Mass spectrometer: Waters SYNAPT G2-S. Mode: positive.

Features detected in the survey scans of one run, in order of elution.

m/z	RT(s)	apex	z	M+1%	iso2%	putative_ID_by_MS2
183.112	6	5.2e2	-	-	-
768.125	13	4.7e2	-	-	-
384.565	18	4.7e2	-	-	-
428.036	25	1.1e3	-	-	-
428.038	33	7.1e2	-	-	-
136.063	37	6.2e2	-	-	-
280.096	46	7.2e2	-	-	-
136.062	57	5.7e2	-	-	-
98.976	60	1.9e3	-	-	-
280.098	62	6.2e2	-	-	-
124.025	62	4.7e2	-	-	-
428.036	64	1.7e3	-	-	-
280.096	68	6.3e2	-	-	-
136.062	68	7.8e2	-	-	-
104.992	70	6.0e2	-	-	-
128.954	71	2.1e3	-	-	-
186.996	71	4.6e2	-	-	-
136.062	74	7.0e2	-	-	-
149.024	75	4.5e2	-	-	-
194.118	75	6.0e2	-	-	-
111.092	76	5.1e2	-	-	-
280.096	85	6.2e2	-	-	-
136.063	88	4.5e2	-	-	-
280.094	89	4.5e2	-	-	-
256.965	92	4.8e2	-	-	-
194.118	94	6.3e2	-	-	-
428.032	95	7.3e2	-	-	-
280.097	95	5.9e2	-	-	-
428.036	96	9.6e2	-	-	-
82.998	98	5.1e2	-	-	-
428.036	101	9.1e2	-	-	-
140.002	105	5.0e2	-	-	-
194.117	108	6.5e2	-	-	-
428.035	112	9.5e2	-	-	-
384.563	112	6.1e2	-	-	-
82.998	120	7.9e2	-	-	-
136.062	128	8.2e2	-	-	-
82.998	132	8.1e2	-	-	-
124.025	136	1.2e3	-	-	-
384.565	136	5.1e2	-	-	-
280.096	138	6.9e2	-	-	-
136.064	138	5.1e2	-	-	-
194.118	153	5.1e2	-	-	-
140.002	184	6.8e2	-	-	-
428.037	188	6.5e2	-	-	-
82.998	195	8.2e2	-	-	-
214.953	197	4.9e2	-	-	-
280.096	199	5.8e2	-	-	-
428.039	200	4.7e2	-	-	-
194.117	202	6.6e2	-	-	-
240.987	205	4.6e2	-	-	-
194.116	209	4.6e2	-	-	-
256.965	218	9.5e2	-	-	-
194.118	222	6.1e2	-	-	-
428.036	225	1.0e3	-	-	-
852.143	227	5.2e2	-	-	-
150.113	230	4.8e2	-	-	-
214.954	236	5.3e2	-	-	-
140.002	246	6.3e2	-	-	-
778.102	249	2.1e3	2	65	-
767.113	250	1.4e4	2	59	-
786.084	250	1.7e3	2	66	-
779.101	250	6.9e2	-	-	-
511.745	252	8.3e2	3	59	-
789.091	252	6.4e2	2	54	-
797.578	252	5.8e2	-	-	-
456.539	259	1.9e3	2	39	-
529.985	259	1.1e3	-	-	-
768.619	259	5.0e2	-	-	-
426.575	261	7.2e4	2	31	-
852.143	261	6.4e4	1	29	11	Acetoacetyl-CoA, C25H40N7O18P3S [M+H]+
428.036	261	4.0e4	1	11	2
384.564	261	2.1e4	2	25	-
345.148	261	1.7e4	1	18	7
243.080	261	1.7e4	1	11	6
874.124	261	1.4e4	1	28	9
508.003	261	1.4e4	1	12	3
445.549	261	9.5e3	2	30	-
136.062	261	7.0e3	1	6	-
437.564	261	5.0e3	1	13	-
410.026	261	4.5e3	-	-	-
447.096	261	4.2e3	1	14	13
592.060	261	2.7e3	1	19	-
448.555	261	2.6e3	-	-	-
425.114	261	2.4e3	1	18	-
261.127	261	2.3e3	1	21	-
341.093	261	2.1e3	-	-	-
896.108	261	1.8e3	-	-	-
403.539	261	1.2e3	-	-	-
417.569	261	1.2e3	2	42	-
871.616	261	1.2e3	1	26	-
443.124	261	1.2e3	-	-	-
717.085	261	9.2e2	-	-	-
330.060	261	8.0e2	-	-	-
691.091	261	7.9e2	-	-	-
449.057	261	6.6e2	-	-	-
901.073	261	6.0e2	-	-	-
265.061	261	5.7e2	-	-	-
893.597	261	5.2e2	-	-	-
450.018	261	5.0e2	-	-	-
890.093	263	2.6e3	1	19	18
871.115	263	2.4e3	1	25	-
159.059	263	2.0e3	-	-	-
85.029	263	1.4e3	-	-	-
882.104	263	1.4e3	2	78	-
438.063	263	1.3e3	2	51	-
893.097	263	1.0e3	-	-	-
375.560	263	8.9e2	-	-	-
162.059	263	6.2e2	-	-	-
481.076	263	5.2e2	-	-	-
464.522	263	5.2e2	2	85	-
459.547	263	4.9e2	-	-	-
769.122	265	9.1e2	-	-	-
403.536	265	8.0e2	-	-	-
381.086	265	4.8e2	-	-	-
467.528	268	7.9e2	-	-	-
411.028	268	6.3e2	-	-	-
475.514	268	4.7e2	-	-	-
786.093	268	4.6e2	1	72	-
124.025	274	1.1e3	-	-	-
214.954	279	5.3e2	-	-	-
767.117	287	1.1e3	-	-	-
170.128	287	4.9e2	-	-	-
768.109	287	5.4e2	-	-	-
140.002	289	8.1e2	-	-	-
136.062	292	8.6e2	-	-	-
468.585	296	2.0e3	1	29	-
936.169	296	5.5e2	1	31	-
345.149	297	6.8e2	-	-	-
469.087	298	9.2e2	-	-	-
512.057	298	8.0e2	1	18	-
243.081	298	6.6e2	-	-	-
384.563	300	5.2e2	-	-	-
428.038	301	8.3e2	-	-	-
768.120	301	6.8e2	-	-	-
384.563	307	7.4e2	-	-	-
443.124	307	4.9e2	-	-	-
386.592	308	8.0e2	-	-	-
240.987	308	5.4e2	-	-	-
772.169	309	5.6e2	1	48	-
348.070	309	5.6e2	-	-	-
772.178	309	7.3e2	1	37	-
344.581	309	5.3e2	2	34	-
767.114	311	4.9e2	-	-	-
239.149	319	5.3e2	-	-	-
256.965	321	1.1e3	-	-	-
194.118	323	7.7e2	-	-	-
261.130	325	7.0e2	-	-	-
767.112	325	5.0e2	-	-	-
836.146	326	6.2e2	-	-	-
261.127	330	4.6e2	-	-	-
418.577	331	1.5e3	-	-	-
98.976	332	5.4e3	-	-	-
768.120	335	1.1e3	-	-	-
547.018	339	6.1e2	-	-	-
150.115	339	5.5e2	-	-	-
820.025	340	1.7e3	2	67	-
508.001	347	4.9e2	-	-	-
305.157	347	4.5e2	-	-	-
768.129	350	5.3e2	-	-	-
124.025	350	9.6e2	-	-	-
384.564	350	6.2e2	-	-	-
280.097	354	6.9e2	1	22	-
194.118	354	7.7e2	-	-	-
327.201	367	6.2e2	-	-	-
271.203	375	6.4e2	-	-	-
271.201	376	5.5e2	-	-	-
768.120	377	1.3e3	1	24	13
194.118	387	8.0e2	-	-	-
371.227	388	5.7e2	-	-	-
345.148	396	6.1e2	-	-	-
385.140	396	2.7e3	1	22	-
401.113	396	9.5e2	-	-	-
421.211	396	7.1e2	-	-	-
233.096	398	1.1e3	-	-	-
275.049	399	1.2e3	-	-	-
136.062	400	6.4e2	-	-	-
256.964	401	8.9e2	-	-	-
432.276	401	5.8e2	-	-	-
432.283	402	6.9e2	-	-	-
415.253	402	4.5e2	-	-	-
384.565	406	7.2e2	-	-	-
280.097	408	7.1e2	-	-	-
443.585	408	5.3e2	2	61	-
476.306	414	7.8e2	-	-	-
577.233	418	4.6e2	-	-	-
520.333	425	9.6e2	-	-	-
564.358	433	8.4e2	-	-	-
183.114	434	5.4e2	-	-	-
608.380	438	5.5e2	-	-	-
428.039	439	8.5e2	-	-	-
768.130	440	7.6e2	-	-	-
652.411	444	5.6e2	-	-	-
136.062	448	7.3e2	-	-	-
696.436	448	5.5e2	1	41	-
455.225	450	9.1e2	1	24	-
975.739	451	6.4e2	-	-	-
339.176	452	5.4e2	-	-	-
1006.821	452	5.4e2	-	-	-
1001.483	455	5.2e2	3	121	-
